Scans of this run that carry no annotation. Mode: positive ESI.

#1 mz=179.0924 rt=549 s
[95.0608,14]
[97.0400,10]
[137.0822,100]
[179.0926,33]

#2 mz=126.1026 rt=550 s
[82.0657,9]
[83.0610,5]
[84.0562,6]
[84.0814,6]
[85.0403,3]
[85.0766,45]
[86.0844,20]
[96.0811,4]
[97.0765,2]
[99.0921,4]
[109.0764,51]
[126.1027,100]

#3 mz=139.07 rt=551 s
[97.0642,4]
[98.0479,100]
[98.0717,6]
[112.0509,5]
[122.0714,9]

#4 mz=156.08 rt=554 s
[98.0479,100]
[110.0716,39]
[114.0665,15]
[139.0740,99]
[156.0771,7]

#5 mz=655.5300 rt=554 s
[125.0964,5]
[145.1015,8]
[149.1321,4]
[227.1429,5]
[245.1535,12]
[309.2570,52]
[311.2945,8]
[312.2986,8]
[319.2407,5]
[337.2523,31]
[355.2628,100]
[357.2790,5]
[373.2731,9]
[637.5172,6]

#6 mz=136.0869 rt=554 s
[83.0608,4]
[93.0454,4]
[94.0485,3]
[95.0609,42]
[96.0686,21]
[107.0609,3]
[109.0763,21]
[119.0606,4]
[136.0871,100]

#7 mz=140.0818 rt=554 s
[98.0717,100]
[99.0558,76]
[116.9722,9]
[122.0715,48]
[123.0918,6]
[140.0818,93]

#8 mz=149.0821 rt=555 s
[81.0453,9]
[85.0401,5]
[107.0606,11]
[108.0572,14]
[108.0685,100]
[121.0282,7]
[122.0714,38]
[140.0818,12]
[149.0823,86]

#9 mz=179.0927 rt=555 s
[95.0608,13]
[97.0400,9]
[137.0822,100]
[179.0927,31]

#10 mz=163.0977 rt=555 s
[81.0453,52]
[82.0531,72]
[95.0607,7]
[98.0715,7]
[122.0715,60]
[123.0792,100]
[136.0869,15]
[140.0818,23]
[146.0712,5]
[163.0977,93]

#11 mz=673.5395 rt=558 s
[245.1528,6]
[283.2629,4]
[309.2572,25]
[337.2518,21]
[355.2627,100]
[357.2786,27]
[373.2738,27]
[637.5174,10]

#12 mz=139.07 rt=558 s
[97.0764,4]
[98.0479,100]
[98.0717,6]
[99.0432,4]
[122.0717,9]
[139.0739,12]

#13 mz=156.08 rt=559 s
[98.0479,100]
[110.0716,42]
[114.0665,16]
[139.0740,94]
[156.0765,7]

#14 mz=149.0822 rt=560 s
[81.0455,9]
[85.0403,9]
[107.0607,11]
[108.0573,14]
[108.0685,100]
[121.0286,6]
[122.0714,39]
[140.0820,13]
[149.0824,84]

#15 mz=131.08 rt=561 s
[85.0765,49]
[87.0045,24]
[88.0047,100]
[89.9404,11]
[97.0099,86]
[98.0478,20]
[106.0151,4]
[107.9508,13]
[113.0346,4]
[113.9641,5]
[115.9643,31]

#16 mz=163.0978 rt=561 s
[81.0453,51]
[82.0531,63]
[95.0608,6]
[98.0718,6]
[122.0715,59]
[123.0792,100]
[136.0869,15]
[140.0818,22]
[146.0713,5]
[163.0977,94]

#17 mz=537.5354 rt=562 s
[281.2948,53]
[282.2788,100]
[299.3053,53]
[537.5352,81]

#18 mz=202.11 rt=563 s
[120.0559,6]
[161.0821,100]
[162.0899,4]
[179.0929,14]
[202.1084,32]

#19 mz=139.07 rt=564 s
[97.0765,5]
[98.0479,100]
[98.0717,6]
[122.0716,11]
[139.0739,13]

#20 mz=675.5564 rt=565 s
[283.2617,13]
[339.2665,7]
[357.2785,100]

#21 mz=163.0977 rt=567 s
[81.0453,51]
[82.0531,72]
[95.0608,8]
[98.0717,8]
[122.0714,65]
[123.0792,100]
[136.0869,14]
[140.0817,19]
[146.0713,6]
[163.0977,96]

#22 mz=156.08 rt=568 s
[97.0763,5]
[98.0479,100]
[98.0966,4]
[110.0715,51]
[114.0664,17]
[139.0740,96]
[156.0764,7]

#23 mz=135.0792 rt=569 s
[84.0323,9]
[93.0452,86]
[94.0530,76]
[95.0612,4]
[107.0862,4]
[135.0796,100]

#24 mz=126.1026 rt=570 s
[82.0657,9]
[83.0609,6]
[84.0562,7]
[84.0813,7]
[85.0402,3]
[85.0766,46]
[86.0844,23]
[96.0811,3]
[97.0766,2]
[99.0921,6]
[109.0763,51]
[126.1027,100]

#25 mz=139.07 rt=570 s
[97.0764,6]
[98.0479,100]
[98.0717,8]
[99.0429,4]
[112.0507,5]
[122.0715,14]
[139.0739,14]

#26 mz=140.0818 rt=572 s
[97.0764,5]
[98.0717,100]
[99.0557,63]
[100.0634,5]
[116.9722,8]
[122.0714,49]
[123.0555,4]
[123.0919,8]
[140.0818,87]

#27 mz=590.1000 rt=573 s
[85.0063,5]
[89.0607,8]
[103.0759,6]
[115.0755,41]
[117.0910,100]
[130.0865,41]
[131.0704,95]
[133.0862,11]
[160.1333,10]
[165.9571,5]
[175.1330,52]
[177.1128,7]
[189.1123,42]
[233.1755,29]

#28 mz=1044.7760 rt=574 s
[89.0604,4]
[227.2003,100]
[255.2316,92]
[1044.7771,65]

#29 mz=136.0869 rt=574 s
[82.0660,3]
[83.0612,4]
[93.0454,3]
[94.0486,4]
[95.0609,43]
[96.0686,22]
[107.0610,3]
[109.0764,20]
[119.0607,4]
[136.0871,100]

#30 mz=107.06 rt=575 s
[79.0548,10]
[80.0501,23]
[91.0551,2]
[107.0607,100]

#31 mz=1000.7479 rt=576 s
[227.2003,98]
[255.2315,100]
[1000.7495,57]

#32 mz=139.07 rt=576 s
[97.0764,5]
[98.0479,100]
[98.0717,7]
[99.0431,4]
[122.0714,11]
[139.0739,13]

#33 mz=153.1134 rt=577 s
[85.0766,9]
[95.0609,14]
[110.0715,11]
[111.0798,11]
[111.0919,24]
[112.0872,100]
[136.0869,29]
[153.1133,47]

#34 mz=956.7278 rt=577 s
[227.2003,100]
[255.2314,98]
[956.7231,64]

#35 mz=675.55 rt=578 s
[247.2414,4]
[265.2525,6]
[283.2627,24]
[321.2560,6]
[339.2680,15]
[357.2783,100]

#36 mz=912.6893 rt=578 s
[227.2002,99]
[255.2314,100]
[912.6960,63]

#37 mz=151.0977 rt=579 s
[83.0609,7]
[84.0561,5]
[109.0763,9]
[110.0715,49]
[111.0794,73]
[124.0871,13]
[134.0714,10]
[151.0977,100]

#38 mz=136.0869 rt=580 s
[82.0658,3]
[83.0613,2]
[93.0457,2]
[94.0485,4]
[95.0609,38]
[96.0687,24]
[107.0605,2]
[109.0763,24]
[119.0608,5]
[136.0870,100]

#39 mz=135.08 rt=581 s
[84.0323,7]
[93.0452,86]
[94.0530,79]
[95.0608,4]
[135.0791,100]

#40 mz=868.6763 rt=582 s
[101.0602,4]
[227.2003,100]
[255.2314,93]
[868.6707,73]

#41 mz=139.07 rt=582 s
[98.0479,100]
[98.0719,5]
[122.0716,9]

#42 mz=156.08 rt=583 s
[98.0478,100]
[110.0716,47]
[114.0664,20]
[139.0740,97]
[156.0767,6]

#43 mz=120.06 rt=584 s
[79.0297,92]
[80.0375,4]
[93.0452,100]
[105.0703,7]

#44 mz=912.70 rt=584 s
[89.0600,4]
[171.1377,14]
[199.1691,17]
[227.2003,100]
[255.2315,91]
[283.2628,20]
[311.2939,16]
[393.3729,11]
[912.6972,79]

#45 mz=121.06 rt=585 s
[81.0453,100]
[121.0637,79]

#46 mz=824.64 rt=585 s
[227.2003,96]
[255.2315,100]
[283.2624,5]
[393.3735,6]
[824.6448,70]

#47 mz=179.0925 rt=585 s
[95.0608,13]
[97.0400,10]
[137.0822,100]
[179.0927,32]

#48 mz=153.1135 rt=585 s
[85.0766,7]
[95.0608,13]
[110.0716,9]
[111.0798,10]
[111.0919,24]
[112.0872,100]
[136.0869,25]
[153.1134,44]

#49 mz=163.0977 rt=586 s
[81.0453,53]
[82.0531,71]
[95.0608,6]
[98.0717,9]
[122.0715,60]
[123.0792,100]
[136.0868,12]
[140.0818,21]
[146.0715,5]
[163.0977,90]

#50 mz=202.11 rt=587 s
[120.0556,9]
[161.0820,100]
[162.0899,6]
[179.0924,15]
[202.1084,35]

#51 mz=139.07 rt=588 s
[97.0763,6]
[98.0479,100]
[98.0718,4]
[99.0431,5]
[122.0717,10]
[139.0740,14]

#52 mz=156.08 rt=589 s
[98.0479,100]
[110.0715,41]
[114.0664,19]
[139.0740,96]
[156.0761,5]

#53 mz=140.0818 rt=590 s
[82.0657,4]
[97.0765,5]
[98.0717,100]
[99.0557,63]
[99.0919,6]
[100.0635,7]
[116.9721,15]
[122.0714,54]
[123.0552,5]
[123.0918,11]
[140.0818,92]

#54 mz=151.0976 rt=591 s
[83.0609,6]
[84.0561,6]
[109.0763,7]
[110.0716,49]
[111.0794,71]
[124.0870,15]
[134.0713,10]
[151.0977,100]

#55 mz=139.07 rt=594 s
[97.0763,4]
[98.0479,100]
[98.0718,4]
[122.0715,11]

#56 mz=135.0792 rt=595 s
[84.0324,10]
[93.0452,83]
[94.0530,76]
[95.0609,4]
[107.0859,4]
[108.0686,4]
[135.0792,100]

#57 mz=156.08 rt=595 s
[98.0479,98]
[110.0716,49]
[114.0665,17]
[139.0740,100]
[156.0760,7]

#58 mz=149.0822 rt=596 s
[81.0454,9]
[85.0403,5]
[107.0607,12]
[108.0685,100]
[121.0285,6]
[122.0714,38]
[140.0818,14]
[149.0822,77]

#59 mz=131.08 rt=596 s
[85.0766,34]
[87.0046,14]
[88.0048,100]
[89.9406,7]
[97.0100,81]
[98.0479,11]
[106.0153,6]
[107.9510,8]
[113.9639,8]
[115.9643,31]
[116.9718,6]
[121.9664,6]

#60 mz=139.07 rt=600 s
[97.0765,4]
[98.0479,100]
[98.0718,5]
[122.0714,9]

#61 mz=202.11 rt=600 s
[120.0558,10]
[161.0821,100]
[162.0899,4]
[179.0926,17]
[202.1085,35]

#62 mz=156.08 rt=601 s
[98.0479,100]
[110.0716,56]
[114.0665,20]
[139.0740,99]
[156.0764,7]

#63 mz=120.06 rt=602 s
[79.0297,79]
[80.0375,4]
[93.0452,100]
[105.0704,9]

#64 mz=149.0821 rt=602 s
[81.0453,5]
[85.0401,5]
[107.0607,7]
[108.0571,13]
[108.0685,100]
[121.0288,5]
[122.0715,33]
[140.0818,11]
[149.0821,74]

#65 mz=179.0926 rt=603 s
[95.0608,14]
[97.0400,8]
[137.0821,100]
[179.0926,30]

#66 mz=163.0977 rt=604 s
[81.0453,52]
[82.0531,67]
[95.0609,7]
[98.0717,9]
[122.0715,63]
[123.0792,100]
[136.0869,12]
[140.0818,23]
[146.0711,6]
[163.0977,97]

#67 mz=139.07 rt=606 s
[97.0765,4]
[98.0479,100]
[98.0717,4]
[122.0714,9]
[139.0740,12]

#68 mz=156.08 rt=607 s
[98.0478,100]
[110.0716,40]
[114.0663,18]
[139.0739,98]
[156.0763,6]

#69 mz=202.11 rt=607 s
[120.0559,8]
[161.0821,100]
[179.0926,15]
[202.1086,31]

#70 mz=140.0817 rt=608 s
[97.0765,5]
[98.0717,93]
[99.0557,74]
[99.0919,5]
[116.9721,15]
[122.0714,48]
[123.0555,5]
[123.0918,10]
[140.0818,100]

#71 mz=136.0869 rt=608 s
[83.0610,4]
[93.0452,2]
[94.0486,3]
[95.0609,41]
[96.0686,20]
[107.0607,4]
[109.0763,22]
[119.0603,5]
[136.0869,100]

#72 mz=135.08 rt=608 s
[84.0323,9]
[93.0452,92]
[94.0530,83]
[135.0791,100]

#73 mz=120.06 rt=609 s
[79.0297,100]
[80.0375,5]
[93.0452,99]
[105.0700,13]

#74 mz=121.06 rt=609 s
[81.0452,100]
[121.0638,87]

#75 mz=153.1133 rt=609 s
[85.0765,7]
[95.0608,13]
[110.0716,8]
[111.0800,7]
[111.0919,22]
[112.0872,100]
[136.0869,26]
[153.1133,44]

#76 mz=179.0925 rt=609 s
[95.0608,14]
[97.0400,11]
[137.0821,100]
[179.0926,32]

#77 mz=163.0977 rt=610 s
[81.0453,51]
[82.0531,67]
[95.0608,5]
[98.0716,6]
[122.0714,55]
[123.0792,100]
[136.0869,13]
[140.0818,22]
[146.0713,5]
[163.0977,90]

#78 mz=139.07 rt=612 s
[97.0763,5]
[98.0479,100]
[98.0717,5]
[122.0714,11]
[139.0740,12]

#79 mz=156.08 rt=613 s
[98.0479,100]
[110.0716,55]
[114.0664,17]
[139.0740,93]
[156.0769,4]

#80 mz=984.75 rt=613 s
[199.1696,10]
[227.2002,100]
[255.2311,29]
[283.2628,95]
[311.2942,5]
[984.7532,75]

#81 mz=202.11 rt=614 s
[120.0557,8]
[161.0821,100]
[179.0927,17]
[202.1089,30]

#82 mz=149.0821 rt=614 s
[81.0452,8]
[85.0402,6]
[107.0607,12]
[108.0571,16]
[108.0685,100]
[121.0286,6]
[122.0714,42]
[140.0817,16]
[149.0822,83]

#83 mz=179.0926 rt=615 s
[95.0608,14]
[97.0401,11]
[137.0821,100]
[138.1022,4]
[179.0926,33]

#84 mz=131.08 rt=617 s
[85.0766,35]
[87.0047,9]
[88.0048,100]
[89.9403,8]
[97.0099,72]
[98.0480,14]
[107.9509,12]
[115.9643,26]
[116.9722,8]

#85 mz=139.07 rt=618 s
[97.0641,4]
[97.0765,5]
[98.0479,100]
[98.0717,7]
[99.0434,5]
[122.0714,11]

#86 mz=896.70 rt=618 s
[115.0759,5]
[117.0913,5]
[227.2003,100]
[255.2315,28]
[283.2629,94]
[311.2943,5]
[896.7020,74]

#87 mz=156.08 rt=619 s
[98.0479,95]
[110.0715,62]
[114.0665,17]
[139.0740,100]
[156.0766,7]

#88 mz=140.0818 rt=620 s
[81.0215,4]
[97.0765,6]
[98.0717,97]
[99.0557,73]
[99.0918,5]
[100.0636,4]
[116.9721,19]
[122.0714,53]
[123.0554,6]
[123.0917,11]
[140.0818,100]

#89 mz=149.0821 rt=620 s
[81.0453,10]
[85.0401,10]
[107.0607,13]
[108.0570,16]
[108.0685,99]
[121.0285,7]
[122.0714,48]
[140.0817,15]
[149.0823,100]

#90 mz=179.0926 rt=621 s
[95.0608,14]
[97.0401,10]
[137.0822,100]
[179.0926,31]

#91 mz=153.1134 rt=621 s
[85.0765,8]
[95.0608,15]
[110.0716,10]
[111.0798,8]
[111.0919,21]
[112.0872,100]
[136.0869,28]
[153.1134,43]

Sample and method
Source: Homo sapiens
Mass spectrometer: Q Exactive
Method: Q Exactive
Material: feces
Dataset: AMG SeedGrant
MassIVE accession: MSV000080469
